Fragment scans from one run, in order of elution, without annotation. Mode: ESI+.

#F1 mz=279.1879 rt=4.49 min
++++ [>70%]	279.1881
+++ [30-70%]	151.0517 180.0963 194.1122 195.1209 209.1378
++ [10-30%]	98.9306 116.9444 137.0349 165.0697 166.1131 179.0890 181.1049 193.1045

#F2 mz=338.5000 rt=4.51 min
++++ [>70%]	110.0290 244.1433
++ [10-30%]	70.0130 84.0323 120.0402 129.0644 130.0471 147.0780 155.0601 217.1077 266.1439
+ [<10%]	240.1068 245.1459 248.1284

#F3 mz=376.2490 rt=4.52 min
++++ [>70%]	376.2499
+++ [30-70%]	292.1850 302.1701
++ [10-30%]	110.0298 209.1035 218.1047 275.1573 293.1708
+ [<10%]	126.0160 208.1181 274.1753 276.1590 303.1767 358.2372

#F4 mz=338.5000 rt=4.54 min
++++ [>70%]	110.0294
+++ [30-70%]	244.1429
++ [10-30%]	70.0134 84.0326 120.0404 129.0641 130.0483 147.0779 217.1075 266.1406
+ [<10%]	155.0587 226.1044 240.1073 336.1057

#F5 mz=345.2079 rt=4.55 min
++++ [>70%]	110.0288 223.1318
+++ [30-70%]	70.0134 214.1059 229.1304 251.1288
++ [10-30%]	84.0333 120.0409 129.0630 163.0423 178.1052 183.1179 195.1199 244.1435

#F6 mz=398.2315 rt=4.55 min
++++ [>70%]	398.2310
++ [10-30%]	70.0145 84.0332 110.0295 120.0411 129.0626
+ [<10%]	166.0286 183.1200 226.1315 235.1042 251.1273 264.0568 331.2026 396.2132

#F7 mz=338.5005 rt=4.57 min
++++ [>70%]	110.0290 244.1435
+++ [30-70%]	147.0780
++ [10-30%]	70.0131 84.0324 120.0394 129.0640 130.0481 155.0574 217.1075 245.1454 266.1418
+ [<10%]	184.0799 248.1288

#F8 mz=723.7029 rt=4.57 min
++++ [>70%]	527.2798
+++ [30-70%]	120.0400 205.0927 323.1565 528.2803
++ [10-30%]	226.0936 269.0899 296.1425 380.1542 430.2216 485.2338 673.3411 682.3537 682.8566

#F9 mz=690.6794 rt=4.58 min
++++ [>70%]	428.2063
+++ [30-70%]	229.1298 331.1469 429.2101
++ [10-30%]	212.1129 226.0950 269.0849 296.1411 323.1587 380.1602 397.1585 485.2360 673.3439 682.3566

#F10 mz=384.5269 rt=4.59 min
++++ [>70%]	110.0296
+++ [30-70%]	155.0581 259.1134 266.1039
++ [10-30%]	70.0136 83.9964 101.0280 129.0654 199.0806 217.0957 222.9420 235.0959 315.1390 363.1626

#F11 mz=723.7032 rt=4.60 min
++++ [>70%]	527.2778
+++ [30-70%]	205.0907 323.1573 485.2402
++ [10-30%]	120.0411 212.1151 226.0916 278.1335 380.1659 397.1513 430.2248 528.2851 682.3561 682.8530

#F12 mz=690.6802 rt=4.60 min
++++ [>70%]	428.2065
+++ [30-70%]	331.1465
++ [10-30%]	120.0410 226.0943 229.1325 251.1287 269.0860 278.1327 323.1564 380.1608 395.2231 429.2102 439.2834 485.7338

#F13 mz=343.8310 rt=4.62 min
++++ [>70%]	110.0291 223.1320
+++ [30-70%]	229.1320 251.1294
++ [10-30%]	70.0137 104.9893 129.0631 147.0777 163.0463 178.1037 183.1201 214.1034 224.1334 244.1450

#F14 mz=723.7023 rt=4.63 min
++++ [>70%]	527.2780
+++ [30-70%]	205.0909 212.1130 323.1562 380.1623 395.2220 682.3579
++ [10-30%]	120.0417 226.0938 269.0874 430.2226 485.2366 673.3391 682.8550

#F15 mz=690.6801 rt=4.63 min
++++ [>70%]	428.2070
+++ [30-70%]	331.1466 429.2076
++ [10-30%]	120.0412 195.0823 226.0949 229.1311 251.1267 278.1320 323.1577 397.1576 485.2367 673.3425 682.3575

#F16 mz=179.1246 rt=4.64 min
++++ [>70%]	121.0360 136.0627 137.0694
+++ [30-70%]	122.0437 164.0961 179.1243
++ [10-30%]	98.9305 108.0265 116.9464 149.0720
+ [<10%]	94.0207 134.9620 138.0715 151.0502

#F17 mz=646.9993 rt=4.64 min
++++ [>70%]	428.2055
+++ [30-70%]	120.0399 337.0936 419.7111 429.2068
++ [10-30%]	195.0841 212.1154 226.0945 235.0965 244.1017 323.1519 331.1512 363.1656 468.2417

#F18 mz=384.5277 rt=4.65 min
++++ [>70%]	110.0295
+++ [30-70%]	259.1155 266.1032 363.1667
++ [10-30%]	70.0126 83.9967 101.0263 116.0293 155.0602 183.1195 215.1128 217.0911 235.0970 249.0834

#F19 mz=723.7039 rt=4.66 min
++++ [>70%]	205.0911 527.2811
+++ [30-70%]	120.0401 212.1140 226.0951 323.1579 397.1547 430.2208 485.2378 528.2778 673.3431 682.8572
++ [10-30%]	395.2204 526.2630

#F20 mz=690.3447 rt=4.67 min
++++ [>70%]	428.2047
+++ [30-70%]	229.1302 331.1468
++ [10-30%]	120.0398 226.0923 251.1294 269.0886 323.1588 380.1616 397.1564 429.2091 485.2343 673.3430 682.3567

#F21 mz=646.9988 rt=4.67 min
++++ [>70%]	428.2065
+++ [30-70%]	120.0402 226.0932 323.1552 331.1456 337.0890 419.7098
++ [10-30%]	230.0893 296.1487 363.1658 429.2084 616.8273 617.3333 628.2991

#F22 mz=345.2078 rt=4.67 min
++++ [>70%]	110.0294 223.1311
+++ [30-70%]	70.0134 214.1060 251.1304
++ [10-30%]	86.0486 104.9901 120.0412 129.0612 178.1032 197.0753 224.1318 229.1307 244.1438

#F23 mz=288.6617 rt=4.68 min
++++ [>70%]	110.0290
+++ [30-70%]	178.1037 223.1319
++ [10-30%]	70.0134 116.0287 251.1287
+ [<10%]	86.0468 92.9986 111.0336 155.0594 172.9216 206.1055 224.1369 234.1003

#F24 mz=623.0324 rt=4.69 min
++++ [>70%]	540.0025 623.0327
+++ [30-70%]	477.9826
++ [10-30%]	393.9583 415.9624 455.9806 475.9865 558.0132
+ [<10%]	289.9269 331.9395 351.9464 413.9666 457.9751 541.0013

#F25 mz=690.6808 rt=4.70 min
++++ [>70%]	428.2056
+++ [30-70%]	331.1459
++ [10-30%]	120.0407 212.1120 226.0956 229.1302 251.1313 269.0888 323.1591 397.1540 429.2051 485.2335 485.7376 673.3488

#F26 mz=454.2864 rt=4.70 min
++++ [>70%]	299.2418
++ [10-30%]	70.0132 110.0276 183.1227 243.2087 251.1285 261.2234 300.2437
+ [<10%]	103.0338 116.0304 129.0644 211.1202 226.1316 266.1021

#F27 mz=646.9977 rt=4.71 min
++++ [>70%]	428.2069
+++ [30-70%]	331.1508 337.0911
++ [10-30%]	110.0307 120.0408 226.0959 266.1043 323.1526 419.7117 420.2137 567.7949 607.8198 616.8316 628.2927

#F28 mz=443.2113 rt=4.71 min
++++ [>70%]	299.2418
+++ [30-70%]	300.2459
++ [10-30%]	86.0503 110.0296 116.0297 136.0390 140.0340 155.0594 244.1065 266.1413 268.2457 358.1526
+ [<10%]	222.9412 245.1111

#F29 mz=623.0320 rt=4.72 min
++++ [>70%]	540.0023 623.0323
++ [10-30%]	393.9611 413.9673 415.9633 455.9811 475.9875 477.9818 558.0143
+ [<10%]	289.9250 331.9394 351.9455 541.0043 559.0145

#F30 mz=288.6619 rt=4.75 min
++++ [>70%]	110.0294
+++ [30-70%]	116.0292 178.1045 223.1303 251.1295
++ [10-30%]	70.0136 86.0492 224.1372
+ [<10%]	92.9983 111.0283 143.0578 179.1037 190.9310 252.1374

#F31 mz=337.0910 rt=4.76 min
++++ [>70%]	110.0289
++ [10-30%]	70.0138 84.0334 120.0411 129.0639 130.0480 147.0782 244.1421 266.1406 337.0909
+ [<10%]	111.0335 155.0604 217.1064 313.1724

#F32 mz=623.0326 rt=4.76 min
++++ [>70%]	540.0029 623.0314
++ [10-30%]	393.9601 455.9814 475.9886 477.9832 558.0160
+ [<10%]	289.9256 331.9406 351.9476 413.9657 415.9651 541.0063

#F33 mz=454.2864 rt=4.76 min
++++ [>70%]	299.2403
++ [10-30%]	86.0477 110.0302 300.2450
+ [<10%]	83.9982 109.0600 116.0277 120.0377 155.0564 229.1318 243.2075 244.1424 266.1081 282.2651

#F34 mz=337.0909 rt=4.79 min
++++ [>70%]	110.0292
+++ [30-70%]	70.0138
++ [10-30%]	84.0324 120.0408 129.0634 147.0773 244.1433 337.0889
+ [<10%]	104.9484 111.0336 130.0453 155.0602 217.1084 266.1408

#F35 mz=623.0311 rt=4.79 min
++++ [>70%]	540.0026 623.0308
+++ [30-70%]	477.9837
++ [10-30%]	393.9605 415.9640 455.9786 475.9887 558.0130
+ [<10%]	289.9248 331.9379 351.9446 413.9691 457.9771 541.0043

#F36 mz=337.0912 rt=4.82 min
++++ [>70%]	110.0290
++ [10-30%]	70.0135 84.0326 120.0408 129.0637 130.0479 147.0782 155.0588 244.1442 337.0895
+ [<10%]	139.0888 217.1082 226.1283 266.1380

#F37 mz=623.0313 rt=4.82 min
++++ [>70%]	540.0021 623.0317
++ [10-30%]	393.9605 413.9683 415.9627 455.9797 475.9875 477.9831 558.0162
+ [<10%]	289.9254 331.9403 351.9459 353.9415 541.0052

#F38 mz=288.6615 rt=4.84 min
++++ [>70%]	110.0291
+++ [30-70%]	178.1033 223.1308 251.1258
++ [10-30%]	70.0132 86.0477 111.0326 116.0292
+ [<10%]	95.0155 138.0309 174.9830 206.1003 224.1363 252.1300

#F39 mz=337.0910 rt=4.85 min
++++ [>70%]	110.0288
++ [10-30%]	70.0131 84.0323 120.0405 129.0651 130.0477 147.0774 217.1088 244.1445
+ [<10%]	111.0328 155.0574 226.1300 266.1370 337.0900

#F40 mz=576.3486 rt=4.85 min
++++ [>70%]	183.1191 211.1185 223.1312 251.1290
+++ [30-70%]	110.0290 229.1315 326.1953
++ [10-30%]	86.0472 116.0290 178.1041 206.1045 252.1373 461.2754 576.3408

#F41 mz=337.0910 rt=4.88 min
++++ [>70%]	110.0287
+++ [30-70%]	84.0328 244.1429
++ [10-30%]	70.0129 120.0406 129.0644 147.0768 337.0912
+ [<10%]	83.0112 111.0315 130.0480 184.0770 245.1074 266.1407

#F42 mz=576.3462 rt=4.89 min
++++ [>70%]	223.1305
+++ [30-70%]	110.0284 183.1193 211.1179 251.1289 326.1922
++ [10-30%]	116.0294 178.1022 224.1370 229.1318 266.1074 314.1548 461.2813 576.3450

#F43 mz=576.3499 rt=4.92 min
++++ [>70%]	223.1313 251.1278
+++ [30-70%]	110.0286 183.1201 211.1188 326.1906
++ [10-30%]	116.0303 178.1027 217.0970 224.1340 229.1334 252.1311 327.1942 439.2874

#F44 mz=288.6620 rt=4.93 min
++++ [>70%]	110.0292
+++ [30-70%]	178.1034 223.1304
++ [10-30%]	70.0133 116.0287 251.1338
+ [<10%]	86.0510 92.9970 224.1359 233.0698

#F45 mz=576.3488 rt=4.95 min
++++ [>70%]	223.1301 251.1280
+++ [30-70%]	110.0293 183.1201 211.1175 229.1298 326.1922
++ [10-30%]	70.0129 116.0296 138.0302 252.1295 314.1542 461.2768 576.3459

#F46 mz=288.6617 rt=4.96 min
++++ [>70%]	110.0291 223.1306
+++ [30-70%]	116.0297 178.1037 251.1288
++ [10-30%]	70.0136 86.0472
+ [<10%]	112.0355 123.0795 132.0629 166.0294 224.1372 227.0378 252.1304

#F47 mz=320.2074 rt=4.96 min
++++ [>70%]	120.0406
++ [10-30%]	121.0430 166.0538
+ [<10%]	70.0131 104.9492 123.0406 129.0631 141.0335 148.0246 231.1042

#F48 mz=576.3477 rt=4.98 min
++++ [>70%]	183.1205 211.1179 223.1308 251.1293
+++ [30-70%]	110.0296 229.1316 252.1315 326.1924
++ [10-30%]	101.0265 116.0299 178.1033 224.1335 314.1548 461.2823

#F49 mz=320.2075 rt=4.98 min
++++ [>70%]	120.0403
++ [10-30%]	166.0539
+ [<10%]	104.9489 121.0461 131.0110 138.0339 149.0238 174.0190 176.0335

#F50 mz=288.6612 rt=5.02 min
++++ [>70%]	110.0294
+++ [30-70%]	178.1040 223.1299
++ [10-30%]	70.0127 86.0482 116.0292 251.1301
+ [<10%]	107.0169 111.0331 138.0308 150.0290 179.1066 224.1356 286.1607

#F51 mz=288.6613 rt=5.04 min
++++ [>70%]	110.0293
+++ [30-70%]	116.0299 223.1308
++ [10-30%]	178.1043 251.1270
+ [<10%]	70.0122 86.0487 92.9981 95.0162 111.0283 138.0291 179.1059 234.0994 287.1353

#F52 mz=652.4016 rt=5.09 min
++++ [>70%]	244.1076 337.0913
++ [10-30%]	147.0414 169.1002 197.1022 230.0875 245.1105 310.1964 338.0959 440.2459
+ [<10%]	86.0459 217.0923 229.1345 336.0997

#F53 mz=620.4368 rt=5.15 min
++++ [>70%]	540.0028
+++ [30-70%]	477.9835 558.0141
++ [10-30%]	393.9600 413.9683 415.9642 455.9798 475.9867 541.0047
+ [<10%]	287.9311 289.9238 331.9371 353.9439 457.9806

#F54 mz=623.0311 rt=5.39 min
++++ [>70%]	540.0022 623.0311
++ [10-30%]	393.9601 455.9834 475.9890 477.9831 558.0139
+ [<10%]	289.9249 331.9389 351.9455 353.9434 413.9679 415.9629 541.0028

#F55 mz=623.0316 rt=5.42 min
++++ [>70%]	540.0024 623.0328
+++ [30-70%]	558.0145
++ [10-30%]	331.9396 393.9590 413.9670 415.9627 455.9812 475.9860 477.9841 541.0067
+ [<10%]	289.9266 351.9466 478.9777

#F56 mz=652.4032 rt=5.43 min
++++ [>70%]	244.1082
+++ [30-70%]	337.0917
++ [10-30%]	115.0446 197.1052 213.1349 245.1122 338.0926 440.2411 649.4518
+ [<10%]	128.9158 176.0358 310.1978 351.2844 395.3193

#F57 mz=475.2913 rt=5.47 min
++++ [>70%]	307.0928
+++ [30-70%]	251.0245 363.1610
++ [10-30%]	308.0945 364.1639 473.3437
+ [<10%]	104.9499 193.0579 228.9568 252.0268 253.0276 269.0328 419.2264

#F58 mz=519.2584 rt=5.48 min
++++ [>70%]	519.2583
++ [10-30%]	517.3649
+ [<10%]	70.0142 104.9483 128.9143 132.9488 151.0755 162.0168 186.9667 268.9768 363.1563 434.0419

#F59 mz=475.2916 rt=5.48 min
++++ [>70%]	251.0257 307.0929 363.1591
+++ [30-70%]	473.3394
++ [10-30%]	228.9608 252.0282 308.0949 364.1634
+ [<10%]	64.9264 128.9142 147.0838 186.9606 365.1666 419.2294

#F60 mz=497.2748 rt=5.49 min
++++ [>70%]	497.2732
+++ [30-70%]	441.2081
++ [10-30%]	104.9470 186.9659 442.2101
+ [<10%]	128.9143 254.9619 268.9810

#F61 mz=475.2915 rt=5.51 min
++++ [>70%]	251.0253 307.0939 363.1598
++ [10-30%]	252.0282 308.0946 364.1645 473.3389
+ [<10%]	86.0474 110.0299 128.9175 174.9836 228.9642 229.1322 419.2244

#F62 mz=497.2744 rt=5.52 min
++++ [>70%]	497.2750
++ [10-30%]	441.2126
+ [<10%]	104.9487 128.9160 186.9657 307.0974 385.1404

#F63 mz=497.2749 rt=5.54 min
++++ [>70%]	497.2737
++ [10-30%]	441.2088
+ [<10%]	104.9467 186.9682 191.0500 229.1329 385.1381 442.2161 495.2177

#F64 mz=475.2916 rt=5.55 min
++++ [>70%]	251.0255 307.0937 363.1609
++ [10-30%]	252.0281 308.0970 364.1630 473.3389
+ [<10%]	147.0806 365.1692 419.2269 420.2299

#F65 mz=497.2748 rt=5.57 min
++++ [>70%]	497.2741
++ [10-30%]	441.2077
+ [<10%]	104.9495 128.9156 186.9673 240.0944 309.1052 353.0774 364.1691 385.1463 410.0302 442.2139 443.2114 459.2137

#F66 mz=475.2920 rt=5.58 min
++++ [>70%]	251.0257 307.0928 363.1602
++ [10-30%]	252.0295 308.0970 364.1637
+ [<10%]	365.1659 419.2242 473.3394

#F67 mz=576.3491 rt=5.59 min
++++ [>70%]	519.2568
+++ [30-70%]	183.1189 211.1181 223.1314 251.1280 520.2607
++ [10-30%]	110.0295 326.1915 461.2844 576.3463
+ [<10%]	178.1015 228.9555 497.2751 567.2712

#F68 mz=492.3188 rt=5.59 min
++++ [>70%]	307.0938 363.1592
+++ [30-70%]	251.0260
++ [10-30%]	308.0949 364.1619 419.2271 441.2116
+ [<10%]	104.9495 176.0340 229.1324 365.1684 420.2271 475.2912 476.2963

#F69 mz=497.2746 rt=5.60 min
++++ [>70%]	497.2762
+++ [30-70%]	441.2105
+ [<10%]	104.9485 128.9119 132.9486 186.9656 193.0543 207.0824 235.0290 252.0331 337.0959 364.1697 365.1603 442.2114

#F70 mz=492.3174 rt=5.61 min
++++ [>70%]	363.1600
+++ [30-70%]	251.0246 307.0932
++ [10-30%]	364.1606 419.2258
+ [<10%]	128.9150 136.0359 176.0415 229.1325 244.9332 308.0912 420.2298 441.2087 475.2961

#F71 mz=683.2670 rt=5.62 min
++++ [>70%]	519.2587
+++ [30-70%]	520.2598
++ [10-30%]	228.9598 230.0902
+ [<10%]	186.9668 215.1112 243.1146 268.9809 300.9960 356.2072 419.2349 519.1873 521.2561

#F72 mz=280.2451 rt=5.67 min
++++ [>70%]	97.0306
+++ [30-70%]	93.0223 95.0395 128.0693 128.9112 191.0536 278.2177

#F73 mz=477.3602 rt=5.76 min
++++ [>70%]	307.0935 477.3621
+++ [30-70%]	251.0248 363.1609
++ [10-30%]	308.0991 364.1640 375.2885
+ [<10%]	223.0373 228.9622 252.0290 353.3001 376.2872 419.2245 475.3024

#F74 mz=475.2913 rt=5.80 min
++++ [>70%]	251.0250 307.0925 363.1587
++ [10-30%]	228.9594 252.0317 308.0934 364.1642
+ [<10%]	104.9490 134.9670 186.9687 229.1312 375.2863 419.2281 420.2285

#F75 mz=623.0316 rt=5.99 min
++++ [>70%]	540.0030 623.0318
++ [10-30%]	393.9575 455.9800 475.9893 477.9843 558.0123
+ [<10%]	228.9590 331.9385 413.9673 415.9645 457.9712 541.0041 559.0184

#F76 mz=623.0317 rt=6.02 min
++++ [>70%]	540.0022 623.0325
+++ [30-70%]	477.9842
++ [10-30%]	393.9608 413.9671 415.9630 455.9775 475.9875 541.0052 558.0125
+ [<10%]	228.9589 291.9182 331.9386 395.9580

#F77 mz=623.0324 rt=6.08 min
++++ [>70%]	540.0021 623.0327
+++ [30-70%]	558.0138
++ [10-30%]	393.9603 413.9667 455.9821 475.9896 477.9864
+ [<10%]	228.9582 331.9455 351.9449 353.9448 415.9680 541.0060

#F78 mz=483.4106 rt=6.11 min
++++ [>70%]	202.1533
+++ [30-70%]	86.0486 118.0824 185.1238
++ [10-30%]	83.0370 100.0678 196.1434 203.1560 254.2282 381.3373
+ [<10%]	87.0536 128.0673 213.1706 282.2242

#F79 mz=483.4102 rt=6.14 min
++++ [>70%]	86.0485 202.1523
+++ [30-70%]	100.0679 118.0816 185.1241 381.3384
++ [10-30%]	83.0374 128.0672 203.1561 254.2289
+ [<10%]	104.9490 213.1716 282.2226 382.3365

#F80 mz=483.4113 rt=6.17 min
++++ [>70%]	86.0489 202.1532
+++ [30-70%]	100.0684 118.0820 185.1229 254.2265 381.3359
++ [10-30%]	83.0378 128.0691 186.9644 203.1561 213.1732 315.2490 382.3384

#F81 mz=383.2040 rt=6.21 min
++++ [>70%]	301.1945
++ [10-30%]	104.9483 184.8595 302.1976
+ [<10%]	123.0021 134.9655 177.0554 179.0364 183.0327 217.0578 381.1727

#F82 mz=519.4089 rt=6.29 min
++++ [>70%]	519.4094
+ [<10%]	86.0505 104.9475 107.9240 184.8603 185.8591 186.9654 295.1453 417.3369 418.3384 419.3449 517.2581 517.3282 517.3868

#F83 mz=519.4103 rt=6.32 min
++++ [>70%]	519.4109
+ [<10%]	86.0497 104.9507 128.0675 128.9175 184.8602 186.9676 395.3498 396.3563 417.3393 418.3423 431.3489 432.3604 517.3913

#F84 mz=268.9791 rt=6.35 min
++++ [>70%]	104.9487
++ [10-30%]	184.8611 186.9682
+ [<10%]	107.9224 148.0520

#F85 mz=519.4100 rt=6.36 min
++++ [>70%]	519.4097
+ [<10%]	104.9487 128.0663 186.9653 315.2053 381.2888 395.3553 417.3355 418.3426 431.3529 432.3551 481.2396 517.3794 517.4440

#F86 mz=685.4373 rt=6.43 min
++++ [>70%]	685.4370
++ [10-30%]	519.2529 533.4274
+ [<10%]	182.8622 184.8626 228.9605 230.0904 245.0892 346.7773 356.2050 406.7367 519.4054 520.2619 534.4242

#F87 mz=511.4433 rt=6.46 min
++++ [>70%]	202.1529
+++ [30-70%]	86.0487 118.0825 185.1242
++ [10-30%]	83.0373 100.0671 128.0683 184.8595 203.1572 282.2622 409.3697
+ [<10%]	170.1239 310.2581 410.3760

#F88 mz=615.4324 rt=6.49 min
++++ [>70%]	533.4268
+++ [30-70%]	534.4276
+ [<10%]	184.8594 431.3554 535.4316

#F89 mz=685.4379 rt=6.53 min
++++ [>70%]	685.4384
++ [10-30%]	184.8598 519.2537 533.4222
+ [<10%]	230.0933 243.1109 244.9316 324.9601 346.7750 356.1809 520.2656 534.4288 609.3862 683.2653

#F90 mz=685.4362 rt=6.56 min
++++ [>70%]	685.4370
+ [<10%]	173.0508 176.0355 184.8643 228.9596 230.0928 231.0957 266.8762 269.8511 363.1748 519.2592 520.2645 533.4244 683.3635

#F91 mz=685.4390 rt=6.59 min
++++ [>70%]	685.4376
+ [<10%]	123.0040 184.8559 197.0505 230.0898 237.0891 284.7914 311.1226 346.7722 351.1696 519.2562 683.5152

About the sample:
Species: Paenibacillus peoriae
Mass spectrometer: impact HD
Study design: Four DSMZ bacterial strains were cultured in four DSMZ media at two temperatures and extracted with methanol or water by C18 SPE. The exometabolome was profiled by LC-MS/MS to validate the predicted ngercheumicin nonribosomal peptide cluster of Photobacterium galatheae.
Sample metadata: strain: DSM 8320; setting: growth temperature 28 C; medium: DSMZ medium 535; extract: methanol
Data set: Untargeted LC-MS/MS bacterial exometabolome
